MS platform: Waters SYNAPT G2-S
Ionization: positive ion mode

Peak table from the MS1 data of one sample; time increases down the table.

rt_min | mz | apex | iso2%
4.72 | 218.925 | 1.9e2 | -
4.72 | 192.938 | 1.8e2 | -
4.72 | 114.965 | 1.6e2 | -
4.72 | 136.914 | 1.3e2 | -
4.73 | 154.976 | 1.9e2 | -
4.73 | 282.904 | 1.7e2 | -
4.73 | 272.874 | 1.5e2 | -
4.73 | 288.920 | 1.2e2 | -
4.73 | 149.090 | 1.2e2 | -
4.74 | 195.907 | 4.3e2 | -
4.74 | 209.976 | 1.7e2 | -
4.74 | 90.970 | 1.1e2 | -
4.74 | 213.885 | 8.6e1 | -
4.75 | 197.123 | 3.0e2 | -
4.75 | 192.153 | 2.6e2 | -
4.75 | 177.122 | 2.2e2 | -
4.75 | 135.983 | 1.4e2 | -
4.76 | 130.059 | 2.0e2 | -
4.77 | 122.054 | 2.9e2 | -
4.77 | 413.271 | 2.9e2 | -
4.77 | 236.935 | 1.7e2 | -
4.77 | 144.987 | 1.4e2 | -
4.77 | 136.923 | 1.3e2 | -
4.82 | 161.006 | 3.3e2 | -
4.82 | 140.959 | 2.3e2 | -
4.82 | 141.929 | 1.3e2 | -
4.83 | 184.988 | 2.7e2 | -
4.84 | 195.995 | 1.6e2 | -
4.84 | 192.134 | 1.3e2 | -
4.85 | 258.885 | 2.8e2 | -
4.85 | 145.029 | 2.5e2 | -
4.85 | 214.137 | 1.9e2 | -
4.85 | 184.991 | 1.3e2 | -
4.86 | 181.928 | 2.6e2 | -
4.86 | 88.974 | 2.2e2 | -
4.86 | 233.076 | 1.8e2 | -
4.86 | 126.095 | 7.7e1 | -
4.87 | 192.942 | 2.0e2 | -
4.87 | 111.085 | 1.8e2 | -
4.87 | 89.932 | 1.7e2 | -
